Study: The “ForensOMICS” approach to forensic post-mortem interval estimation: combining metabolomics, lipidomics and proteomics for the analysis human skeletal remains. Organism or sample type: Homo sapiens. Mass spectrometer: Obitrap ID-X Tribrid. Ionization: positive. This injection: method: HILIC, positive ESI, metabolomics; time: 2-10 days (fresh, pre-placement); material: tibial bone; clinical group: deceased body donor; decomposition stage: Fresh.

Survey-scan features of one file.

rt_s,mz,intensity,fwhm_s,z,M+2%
287,950.722,4.3e4,5,-,-
287,820.509,4.2e4,4,-,-
288,130.097,2.1e5,5,-,-
288,344.192,6.1e4,6,-,-
288,713.008,4.4e4,4,-,-
291,136.061,2.7e5,6,-,-
291,138.066,4.3e4,12,-,-
292,351.163,1.7e5,6,-,-
292,312.155,1.1e5,7,-,-
292,192.113,1.1e5,6,-,-
292,311.171,9.1e4,6,-,-
292,442.229,8.6e4,12,1,-
292,245.160,6.6e4,7,-,-
292,804.487,4.7e4,7,-,-
292,256.128,4.3e4,11,-,-
292,295.137,4.3e4,5,-,-
292,105.065,4.2e4,5,-,-
292,797.496,1.3e5,9,-,-
292,129.078,1.0e5,4,-,-
292,111.055,8.4e4,5,-,-
292,464.299,8.4e4,3,-,-
292,468.244,8.1e4,7,-,-
292,612.760,8.1e4,2,-,-
292,666.421,7.8e4,4,-,-
292,866.097,7.7e4,8,-,-
292,636.779,6.7e4,9,3,-
292,609.386,6.3e4,8,-,-
292,480.425,6.1e4,9,-,-
292,464.430,5.8e4,15,-,-
292,844.584,5.3e4,27,-,-
292,651.788,5.3e4,12,-,-
292,569.067,5.0e4,6,-,-
292,261.130,4.7e4,8,-,-
292,564.070,4.5e4,5,-,-
292,556.404,4.3e4,4,-,-
294,212.102,1.5e5,7,-,-
294,173.462,1.1e5,5,-,-
294,227.991,7.6e4,5,-,-
294,187.126,6.9e4,6,-,-
294,663.452,5.8e4,41,-,-
294,128.076,5.0e4,2,-,-
294,103.086,5.0e4,21,-,-
295,199.107,7.1e4,6,-,-
295,410.787,6.6e4,7,-,-
295,489.806,4.6e4,7,-,-
296,252.095,1.5e5,7,-,-
296,330.165,7.1e4,9,-,-
296,230.113,6.0e4,8,-,-
296,245.185,5.9e4,14,-,-
296,213.086,5.7e4,5,-,-
297,267.106,2.2e5,6,1,-
297,687.430,2.1e5,18,-,-
297,171.124,1.6e5,5,-,-
297,228.097,1.5e5,6,-,-
297,174.123,1.4e5,5,-,-
297,279.169,1.2e5,6,-,-
297,578.412,9.6e4,4,-,-
297,245.124,6.6e4,6,-,-
297,200.102,4.8e4,6,-,-
297,757.034,4.8e4,12,-,-
297,653.413,4.5e4,20,-,-
297,185.091,4.3e4,6,-,-
297,184.063,1.6e5,5,-,-
297,512.821,5.9e4,12,-,-
297,521.771,4.9e4,15,-,-
299,187.107,6.7e4,5,-,-
299,860.664,2.2e5,18,-,-
299,778.044,2.1e5,25,-,-
299,523.000,1.7e5,18,-,-
299,327.200,1.6e5,57,-,-
299,555.352,1.4e5,5,-,-
299,949.720,1.3e5,11,-,-
299,567.026,1.2e5,19,-,-
299,901.623,1.2e5,6,-,-
299,611.387,1.1e5,2,-,-
299,552.482,1.0e5,12,-,-
299,483.877,9.8e4,9,-,-
299,625.727,8.1e4,5,-,-
299,690.995,7.4e4,2,-,-
299,666.467,7.1e4,3,-,-
299,436.399,6.3e4,13,-,-
299,550.919,6.2e4,3,-,-
299,640.402,6.2e4,8,-,-
299,131.081,6.0e4,6,-,-
299,567.694,5.6e4,14,-,-
299,342.238,5.4e4,5,-,-
299,665.794,5.2e4,5,-,-
299,924.639,4.6e4,7,-,-
299,749.537,4.3e4,6,-,-
299,385.379,4.3e4,12,-,-
299,598.418,4.2e4,12,-,-
302,270.144,1.5e5,9,-,-
302,652.410,1.5e5,24,-,-
302,709.945,1.5e5,10,-,-
302,297.155,1.4e5,5,-,-
302,920.685,1.4e5,11,-,-
302,753.469,1.4e5,10,-,-
302,721.505,1.2e5,13,-,-
302,621.893,1.2e5,17,-,-
302,173.459,1.2e5,4,-,-
302,660.984,1.1e5,13,-,-
302,596.376,9.9e4,5,-,-
302,143.117,9.7e4,4,-,-
302,482.323,9.1e4,7,1,-
302,355.208,8.9e4,3,-,-
302,638.971,8.7e4,22,-,-
302,843.580,8.5e4,7,-,-
302,708.509,7.3e4,8,-,-
302,319.136,5.9e4,7,-,-
302,902.626,5.9e4,15,-,-
302,776.484,5.8e4,9,-,-
302,907.560,5.6e4,6,-,-
302,626.061,5.4e4,20,-,-
302,887.606,5.2e4,6,-,-
302,117.138,5.0e4,25,-,-
302,655.078,4.7e4,8,-,-
302,519.041,4.6e4,8,-,-
302,511.827,4.6e4,15,-,-
302,779.047,4.3e4,9,-,-
302,257.112,1.5e5,6,-,-
304,427.229,1.2e5,6,-,-
304,539.717,4.8e4,4,-,-
305,621.391,2.2e5,10,-,-
305,592.752,1.3e5,5,-,-
305,775.984,1.2e5,15,-,-
305,821.568,1.2e5,11,-,-
305,778.545,1.0e5,10,-,-
305,861.668,9.9e4,19,-,-
305,508.993,8.3e4,2,-,-
305,449.211,7.3e4,8,-,-
305,636.444,7.2e4,10,-,-
305,267.144,6.0e4,10,-,-
305,665.795,5.6e4,6,3,-
305,844.584,5.6e4,7,-,-
305,330.213,5.1e4,5,-,-
305,597.045,4.8e4,20,-,-
305,141.102,4.7e4,9,-,-
305,328.196,4.6e4,6,-,-
305,469.799,4.5e4,34,-,-
305,383.192,4.2e4,7,-,-
305,801.059,4.2e4,5,-,-
305,456.208,1.5e5,6,1,-
305,400.218,5.8e4,8,-,-
306,478.190,1.4e5,5,-,-
306,475.218,7.9e4,5,-,-
306,480.307,4.2e4,8,-,-
307,514.226,2.1e5,5,1,-
307,523.334,1.2e5,13,-,-
307,596.710,1.0e5,6,-,-
307,611.386,8.6e4,5,-,-
307,138.042,7.9e4,5,-,-
307,582.370,7.5e4,7,-,-
307,569.067,6.6e4,3,-,-
307,422.200,5.4e4,8,-,-
307,627.434,4.2e4,5,-,-
307,115.069,2.1e5,2,-,-
307,136.047,7.2e4,3,-,-
307,295.065,5.4e4,3,-,-
307,181.009,4.8e4,6,-,-
308,341.181,5.8e4,10,-,-
309,114.051,1.2e5,2,-,-
312,523.000,1.6e5,6,-,-
312,567.360,1.5e5,2,-,-
312,235.973,1.4e5,6,-,-
312,880.112,1.3e5,2,-,-
312,992.743,1.3e5,5,-,-
312,687.932,1.3e5,29,-,-
312,820.011,8.0e4,7,-,-
312,410.787,6.4e4,3,-,-
312,553.020,5.9e4,7,-,-
312,892.540,4.9e4,9,-,-
312,325.150,4.6e4,10,-,-
312,350.326,4.2e4,43,-,-
312,113.723,1.4e5,3,3,-
312,114.410,1.4e5,5,-,-
312,453.784,9.5e4,3,-,-
312,393.209,8.1e4,3,-,-
312,437.235,6.2e4,6,-,-
312,612.425,5.2e4,6,-,-
312,789.611,5.2e4,9,-,-
313,289.046,1.8e5,7,-,-
313,114.073,9.1e4,7,-,-
313,228.121,5.0e4,7,-,-
314,173.459,2.5e5,2,-,-
314,114.080,1.7e5,6,-,-
314,114.050,1.5e5,4,-,-
314,271.139,1.3e5,7,-,-
314,291.044,9.9e4,4,-,-
314,384.199,8.4e4,5,-,-
314,114.412,7.9e4,5,-,-
314,204.122,6.8e4,4,-,-
314,151.144,3.2e5,3,-,-
314,114.082,1.6e5,6,-,-
314,114.074,1.2e5,7,-,-
314,578.746,8.2e4,9,-,-
314,116.072,5.9e4,6,-,-
314,279.158,5.5e4,6,-,-
314,528.905,4.7e4,2,-,-
315,549.061,7.6e4,4,-,-
315,253.129,4.5e4,7,-,-
